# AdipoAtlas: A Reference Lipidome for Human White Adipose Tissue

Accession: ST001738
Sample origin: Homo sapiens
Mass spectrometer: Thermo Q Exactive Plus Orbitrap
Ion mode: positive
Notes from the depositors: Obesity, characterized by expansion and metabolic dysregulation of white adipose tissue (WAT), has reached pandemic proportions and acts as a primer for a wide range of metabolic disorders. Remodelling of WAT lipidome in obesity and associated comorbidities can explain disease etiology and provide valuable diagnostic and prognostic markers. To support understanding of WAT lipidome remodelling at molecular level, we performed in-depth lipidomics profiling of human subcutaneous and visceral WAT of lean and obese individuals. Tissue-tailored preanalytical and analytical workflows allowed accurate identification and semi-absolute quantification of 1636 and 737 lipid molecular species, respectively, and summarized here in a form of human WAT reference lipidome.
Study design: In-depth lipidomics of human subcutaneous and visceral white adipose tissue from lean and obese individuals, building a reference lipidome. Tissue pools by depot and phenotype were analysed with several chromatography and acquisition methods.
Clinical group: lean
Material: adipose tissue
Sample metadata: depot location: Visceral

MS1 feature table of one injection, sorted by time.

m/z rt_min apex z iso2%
247.167 13.23 3.3e5 - -
166.117 13.23 3.1e5 - -
193.145 13.23 3.0e5 - -
184.108 13.23 2.9e5 - -
159.067 13.23 2.3e5 - -
257.151 13.23 2.2e5 - -
156.077 13.24 4.1e5 - -
162.113 13.27 8.1e5 - -
214.084 13.28 5.4e5 - -
158.154 13.29 1.5e6 - -
223.097 13.31 5.6e5 - -
161.082 13.37 1.6e6 - -
179.093 13.37 1.1e6 - -
193.109 13.37 4.1e5 - -
162.103 13.37 3.6e5 - -
170.027 13.37 3.2e5 - -
218.104 13.37 2.7e5 - -
193.145 13.37 2.5e5 - -
187.098 13.37 2.4e5 - -
167.129 13.38 1.7e6 - -
173.082 13.38 3.1e5 - -
260.162 13.38 2.8e5 - -
175.098 13.41 9.7e5 - -
214.085 13.41 5.2e5 - -
193.145 13.42 2.5e5 - -
197.104 13.42 2.5e5 - -
194.104 13.43 4.0e5 - -
244.131 13.43 3.3e5 - -
191.093 13.44 2.5e5 - -
258.146 13.47 4.1e5 - -
193.145 13.47 2.8e5 - -
214.095 13.52 5.5e5 - -
214.095 13.58 4.3e5 - -
214.085 13.62 4.9e5 - -
187.098 13.63 2.2e5 - -
223.097 13.70 5.0e5 - -
214.109 13.71 2.6e5 - -
178.109 13.75 2.1e6 - -
193.145 13.75 2.7e5 - -
187.098 13.77 2.2e5 - -
214.084 13.83 4.4e5 - -
153.114 13.85 2.6e6 - -
158.978 13.96 6.0e5 - -
152.101 14.07 2.9e5 - -
201.072 14.09 1.0e6 - -
218.010 14.09 2.5e5 - -
158.973 14.12 1.8e6 - -
183.062 14.21 1.8e6 - -
210.059 14.21 1.2e6 - -
218.010 14.23 2.5e5 - -
214.085 14.25 5.1e5 - -
214.095 14.27 3.9e5 - -
158.978 14.33 8.7e5 - -
177.981 14.34 2.1e6 - -
176.023 14.34 9.9e5 - -
198.997 14.35 2.4e5 - -
158.154 14.36 1.3e6 - -
158.978 14.36 8.2e5 - -
198.997 14.39 2.3e5 - -
202.994 14.40 2.1e6 - -
165.114 14.41 2.3e6 - -
214.109 14.41 2.2e5 - -
223.097 14.43 5.3e5 - -
214.095 14.44 4.0e5 - -
214.085 14.46 4.7e5 - -
199.039 14.48 2.5e6 - -
276.196 14.49 2.3e5 - -
153.114 14.51 2.3e6 - -
192.125 14.51 1.2e6 - -
176.093 14.51 1.1e6 - -
214.085 14.51 4.9e5 - -
218.010 14.51 2.9e5 - -
152.101 14.51 2.4e5 - -
199.999 14.53 2.6e6 - -
210.059 14.53 1.1e6 - -
177.055 14.56 9.4e5 - -
162.969 14.60 1.3e6 - -
214.084 14.60 5.3e5 - -
176.023 14.62 9.5e5 - -
218.010 14.62 2.6e5 - -
165.114 14.65 1.9e6 - -
183.062 14.67 1.5e6 - -
210.058 14.68 8.4e5 - -
214.095 14.68 5.7e5 - -
214.085 14.68 5.4e5 - -
176.023 14.69 9.9e5 - -
183.062 14.73 1.8e6 1 -
165.114 14.75 2.5e6 - -
192.125 14.75 1.5e6 - -
206.140 14.75 8.2e5 - -
191.129 14.75 4.5e5 - -
193.145 14.75 2.2e5 - -
178.109 14.75 1.6e6 - -
176.093 14.76 1.1e6 - -
210.059 14.76 9.7e5 - -
170.027 14.76 3.0e5 - -
176.023 14.77 1.0e6 - -
152.101 14.77 2.6e5 - -
153.114 14.80 2.3e6 - -
199.006 14.84 2.6e5 - -
223.097 14.88 4.3e5 - -
162.969 14.89 1.3e6 - -
198.997 14.97 2.6e5 - -
152.101 14.97 2.3e5 - -
153.114 14.98 2.7e6 - -
218.140 14.98 3.4e5 - -
158.154 14.99 1.3e6 - -
277.201 15.00 2.6e5 - -
